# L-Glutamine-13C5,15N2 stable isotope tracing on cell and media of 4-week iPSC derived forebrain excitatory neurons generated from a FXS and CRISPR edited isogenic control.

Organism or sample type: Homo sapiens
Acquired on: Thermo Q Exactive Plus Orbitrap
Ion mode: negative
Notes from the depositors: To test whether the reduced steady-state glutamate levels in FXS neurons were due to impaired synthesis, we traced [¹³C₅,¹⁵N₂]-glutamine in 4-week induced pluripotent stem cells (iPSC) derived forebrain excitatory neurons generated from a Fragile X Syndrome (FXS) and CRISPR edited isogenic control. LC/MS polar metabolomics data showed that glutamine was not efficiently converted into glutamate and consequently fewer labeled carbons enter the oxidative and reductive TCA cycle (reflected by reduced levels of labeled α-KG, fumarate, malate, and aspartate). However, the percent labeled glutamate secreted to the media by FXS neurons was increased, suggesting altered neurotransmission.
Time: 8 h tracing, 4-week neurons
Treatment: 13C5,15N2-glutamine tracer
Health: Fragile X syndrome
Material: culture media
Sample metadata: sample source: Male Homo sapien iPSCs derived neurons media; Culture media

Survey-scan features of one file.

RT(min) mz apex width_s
5.71 94.040 2.4e5 7
5.71 230.105 2.1e5 7
5.71 141.030 1.9e5 6
5.73 107.024 1.4e6 10
5.73 203.082 1.3e6 17
5.73 110.035 1.3e6 10
5.73 95.024 1.1e6 10
5.73 108.019 1.1e6 6
5.73 93.008 1.1e6 10
5.73 149.046 8.8e5 10
5.73 116.024 8.6e5 10
5.73 138.066 7.6e5 10
5.73 125.035 7.4e5 10
5.73 111.019 6.5e5 10
5.73 114.019 5.9e5 7
5.73 150.030 5.0e5 10
5.73 76.003 5.0e5 4
5.73 152.046 4.8e5 10
5.73 123.019 4.7e5 10
5.73 135.067 4.2e5 10
5.73 132.019 4.2e5 9
5.73 138.030 4.2e5 10
5.73 225.089 4.1e5 4
5.73 110.043 4.0e5 10
5.73 96.008 4.0e5 7
5.73 140.046 3.5e5 10
5.73 228.089 3.4e5 4
5.73 79.029 2.8e5 6
5.73 73.016 2.7e5 7
5.73 151.062 2.7e5 10
5.73 93.045 2.4e5 24
5.73 180.077 2.4e5 14
5.73 153.030 2.2e5 6
5.73 223.074 2.0e5 4
5.73 100.003 1.9e5 14
5.75 148.043 6.3e5 19
5.75 154.057 2.2e5 17
5.78 89.023 1.4e6 14
5.78 121.028 5.1e5 22
5.78 176.002 3.9e5 19
5.78 489.035 2.2e5 7
5.80 136.051 1.3e6 6
5.80 146.045 5.1e5 20
5.80 124.990 3.2e5 19
5.80 299.066 2.4e5 10
5.80 106.980 2.1e5 36
5.83 117.019 3.2e5 7
5.83 243.100 2.1e5 3
5.87 136.051 8.8e5 4
5.87 119.034 4.9e5 23
5.95 416.098 2.2e5 25
5.97 136.051 7.9e5 4
6.02 166.054 1.0e6 58
6.02 93.033 4.8e5 33
6.04 265.148 1.7e5 77
6.09 175.062 1.4e6 6
6.09 108.019 1.3e6 6
6.09 147.067 1.3e6 6
6.09 99.019 1.3e6 7
6.09 93.008 1.3e6 6
6.09 110.035 1.2e6 6
6.09 121.040 1.2e6 7
6.09 162.066 1.1e6 7
6.09 149.046 9.4e5 6
6.09 125.035 9.3e5 6
6.09 138.066 9.2e5 6
6.09 172.062 9.0e5 6
6.09 137.035 8.8e5 7
6.09 177.078 8.8e5 6
6.09 187.062 8.3e5 6
6.09 111.019 8.0e5 6
6.09 116.024 8.0e5 6
6.09 146.035 7.9e5 6
6.09 160.051 7.8e5 6
6.09 161.046 7.7e5 6
6.09 114.019 7.4e5 6
6.09 94.003 7.3e5 6
6.09 202.073 7.1e5 6
6.09 134.071 7.0e5 6
6.09 97.040 6.8e5 7
6.09 108.056 6.8e5 7
6.09 117.020 6.4e5 4
6.09 119.024 6.3e5 6
6.09 158.046 5.8e5 6
6.09 152.046 5.8e5 6
6.09 76.987 5.8e5 6
6.09 123.019 5.8e5 6
6.09 150.030 5.7e5 6
6.09 184.062 5.7e5 6
6.09 164.046 5.6e5 6
6.09 120.019 5.5e5 6
6.09 76.003 5.4e5 6
6.09 216.089 5.3e5 7
6.09 135.055 5.3e5 7
6.09 96.055 5.2e5 7
6.09 138.030 5.2e5 6
6.09 201.078 5.1e5 6
6.09 190.073 5.1e5 7
6.09 135.030 4.9e5 6
6.09 166.061 4.9e5 6
6.09 191.057 4.8e5 6
6.09 161.082 4.6e5 7
6.09 139.050 4.5e5 6
6.09 164.082 4.4e5 7
6.09 225.089 4.4e5 5
6.09 96.008 4.3e5 7
6.09 147.030 4.3e5 6
6.09 160.062 4.2e5 6
6.09 135.067 4.2e5 6
6.09 115.014 4.1e5 6
6.09 155.036 4.1e5 6
6.09 188.057 4.1e5 6
6.09 178.062 4.0e5 6
6.09 140.046 4.0e5 6
6.09 165.077 4.0e5 7
6.09 174.078 4.0e5 6
6.09 196.062 3.9e5 6
6.09 203.093 3.7e5 6
6.09 151.050 3.6e5 7
6.09 159.031 3.6e5 6
6.09 228.089 3.6e5 4
6.09 118.004 3.6e5 6
6.09 127.050 3.5e5 6
6.09 98.035 3.5e5 6
6.09 193.072 3.4e5 6
6.09 104.024 3.4e5 6
6.09 162.078 3.3e5 6
6.09 143.035 3.3e5 6
6.09 200.057 3.3e5 6
6.09 211.073 3.3e5 6
6.09 205.073 3.2e5 6
6.09 151.062 3.2e5 6
6.09 135.019 3.1e5 6
6.09 176.057 3.0e5 6
6.09 204.089 3.0e5 7
6.09 137.046 2.9e5 6
6.09 177.041 2.9e5 6
6.09 142.040 2.9e5 6
6.09 158.035 2.9e5 6
6.09 162.030 2.8e5 6
6.09 199.062 2.7e5 6
6.09 255.100 2.6e5 4
6.09 176.046 2.6e5 7
6.09 239.105 2.6e5 4
6.09 199.073 2.6e5 6
6.09 79.029 2.5e5 6
6.09 154.061 2.5e5 6
6.09 203.057 2.5e5 6
6.09 243.100 2.4e5 4
6.09 94.040 2.4e5 6
6.09 230.105 2.4e5 5
6.09 116.034 2.3e5 35
6.09 185.046 2.3e5 7
6.09 144.019 2.3e5 6
6.09 180.077 2.2e5 6
6.09 123.030 2.2e5 6
6.09 84.019 2.2e5 4
6.09 172.051 2.1e5 6
6.09 242.105 2.1e5 4
6.09 100.003 2.1e5 6
6.09 241.084 2.1e5 5
6.09 170.046 2.1e5 6
6.09 201.089 2.0e5 6
6.09 187.073 2.0e5 6
6.09 226.073 2.0e5 4
6.09 217.073 2.0e5 7
6.09 153.030 2.0e5 6
6.09 229.084 1.9e5 5
6.09 149.035 1.9e5 7
6.09 126.030 1.9e5 6
6.09 212.057 1.9e5 6
6.09 207.088 1.9e5 6
6.09 190.062 1.8e5 6
6.09 232.084 1.8e5 5
6.09 155.045 1.8e5 7
6.09 218.068 1.7e5 7
6.09 73.016 1.7e5 7
6.09 141.030 1.7e5 6
6.09 223.074 1.7e5 4
6.09 227.105 1.6e5 4
6.09 244.084 1.6e5 4
6.16 100.984 1.8e5 88
6.19 162.959 3.2e5 45
6.21 121.028 4.7e5 23
6.21 191.019 3.0e5 19
6.21 228.932 1.8e5 39
6.26 228.089 5.4e5 6
6.26 241.084 3.3e5 6
6.26 255.100 3.2e5 6
6.26 226.073 2.9e5 6
6.26 232.084 2.2e5 6
6.26 253.085 2.1e5 6
6.26 230.068 2.1e5 6
6.26 282.111 1.7e5 6
6.29 93.008 1.2e6 9
6.29 117.020 5.6e5 6
6.29 89.013 5.5e5 9
6.29 155.035 5.4e5 9
6.29 156.056 4.8e5 10
6.29 169.051 4.4e5 7
